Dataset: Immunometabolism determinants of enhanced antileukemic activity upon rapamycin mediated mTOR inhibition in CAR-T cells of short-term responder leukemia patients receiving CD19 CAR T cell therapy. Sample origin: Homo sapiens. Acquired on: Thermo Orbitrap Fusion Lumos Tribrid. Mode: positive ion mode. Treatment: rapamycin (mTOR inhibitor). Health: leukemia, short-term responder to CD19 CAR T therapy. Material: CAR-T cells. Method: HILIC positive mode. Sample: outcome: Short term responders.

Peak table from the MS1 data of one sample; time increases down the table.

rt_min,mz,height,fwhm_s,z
15.32,89.1073,3.5e5,4,-
15.32,177.1135,3.5e5,5,-
15.32,165.0771,3.2e5,3,-
15.32,141.1135,3.0e5,4,-
15.32,124.0507,2.8e5,3,-
15.32,206.1400,2.8e5,5,-
15.32,95.0855,2.6e5,14,-
15.32,204.1241,2.5e5,5,-
15.32,170.0924,2.4e5,4,-
15.32,182.0925,2.3e5,5,-
15.32,116.0818,2.0e5,9,-
15.32,142.0612,1.9e5,5,-
15.32,76.0757,1.8e5,4,-
15.32,198.1349,1.8e5,5,-
15.32,195.1605,1.7e5,4,-
15.32,166.1339,1.7e5,5,-
15.32,86.0730,1.6e5,4,-
15.32,193.1084,1.6e5,5,-
15.32,224.1507,1.6e5,4,-
15.32,148.0869,1.5e5,5,-
15.32,143.1067,1.5e5,10,-
15.32,326.3054,1.5e5,4,-
15.32,139.0866,1.4e5,4,-
15.32,222.1350,1.4e5,5,-
15.32,102.0662,1.4e5,5,-
15.32,134.0713,1.4e5,6,-
15.32,123.1170,1.4e5,9,-
15.32,222.1714,1.4e5,6,-
15.32,220.1193,1.4e5,5,-
15.32,182.1401,1.3e5,5,-
15.32,120.0557,1.3e5,5,-
15.32,199.1190,1.3e5,4,-
15.32,219.1354,1.2e5,5,-
15.32,187.1554,1.2e5,5,-
15.33,167.1291,1.1e6,5,1
15.33,86.0600,7.7e5,5,-
15.33,192.1244,6.2e5,5,-
15.33,125.1073,4.7e5,3,-
15.33,171.1604,4.0e5,4,-
15.33,196.1557,3.6e5,5,-
15.33,80.1310,3.3e5,5,-
15.33,190.1088,3.0e5,5,-
15.33,185.1397,2.7e5,5,-
15.33,195.1238,2.6e5,6,-
15.33,210.1350,2.4e5,5,-
15.33,208.1192,2.2e5,5,-
15.33,137.1073,2.2e5,4,-
15.33,210.1714,1.8e5,5,-
15.33,176.0931,1.5e5,5,-
15.33,194.1036,1.4e5,5,-
15.33,235.1669,1.4e5,4,-
15.33,206.1037,1.2e5,4,-
15.33,197.1760,1.1e5,3,-
15.34,158.0924,4.2e5,5,-
15.34,98.9842,2.4e5,8,-
15.34,191.1291,2.4e5,5,-
15.34,354.3367,2.2e5,4,-
15.34,199.1553,1.7e5,5,-
15.34,336.3261,1.5e5,7,-
15.34,220.1556,1.5e5,6,-
15.34,203.0325,1.2e5,6,-
15.34,113.0840,1.2e5,2,-
15.38,184.0455,3.7e5,3,-
15.38,102.1277,2.7e5,10,-
15.38,158.9964,2.7e5,3,-
15.38,93.0214,2.1e5,16,-
15.38,187.2251,1.6e5,4,-
15.38,277.8829,1.3e5,2,-
